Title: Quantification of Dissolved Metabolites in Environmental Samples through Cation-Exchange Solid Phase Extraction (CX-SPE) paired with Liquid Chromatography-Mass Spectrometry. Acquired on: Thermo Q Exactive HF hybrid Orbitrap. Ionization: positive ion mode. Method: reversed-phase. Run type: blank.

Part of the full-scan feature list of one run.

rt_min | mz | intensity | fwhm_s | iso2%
1.02 | 323.999 | 8.9e4 | 3 | -
1.02 | 297.947 | 8.9e4 | 4 | -
1.02 | 240.948 | 8.9e4 | 4 | -
1.02 | 673.051 | 8.7e4 | 3 | -
1.02 | 546.977 | 7.7e4 | 3 | -
1.02 | 245.007 | 6.6e4 | 4 | -
1.02 | 382.000 | 6.3e4 | 3 | -
1.03 | 281.974 | 4.4e5 | 4 | -
1.03 | 542.021 | 3.3e5 | 3 | -
1.03 | 111.056 | 3.0e5 | 3 | -
1.03 | 678.988 | 2.8e5 | 3 | -
1.03 | 516.967 | 2.7e5 | 3 | -
1.03 | 311.493 | 2.5e5 | 3 | -
1.03 | 313.991 | 2.4e5 | 4 | -
1.03 | 146.071 | 2.2e5 | 8 | -
1.03 | 477.979 | 1.8e5 | 3 | -
1.03 | 290.979 | 1.4e5 | 2 | -
1.03 | 501.979 | 1.3e5 | 3 | -
1.03 | 346.967 | 1.2e5 | 4 | -
1.03 | 110.522 | 1.2e5 | 2 | -
1.03 | 326.994 | 1.1e5 | 4 | -
1.03 | 536.084 | 1.1e5 | 4 | -
1.03 | 222.087 | 1.0e5 | 2 | -
1.03 | 336.979 | 9.8e4 | 3 | -
1.03 | 314.949 | 8.7e4 | 4 | -
1.03 | 469.979 | 8.1e4 | 3 | -
1.03 | 539.960 | 7.6e4 | 3 | -
1.03 | 459.968 | 7.6e4 | 3 | -
1.03 | 146.118 | 7.2e4 | 3 | -
1.03 | 348.964 | 7.2e4 | 4 | -
1.03 | 302.018 | 6.6e4 | 3 | -
1.03 | 252.144 | 6.3e4 | 4 | -
1.03 | 196.060 | 6.2e4 | 1 | -
1.03 | 426.976 | 6.1e4 | 3 | -
1.03 | 246.965 | 3.5e5 | 4 | -
1.03 | 209.043 | 3.1e5 | 3 | -
1.03 | 444.003 | 1.8e5 | 4 | -
1.03 | 244.027 | 1.4e5 | 2 | -
1.03 | 287.991 | 9.6e4 | 4 | -
1.03 | 465.985 | 7.8e4 | 3 | -
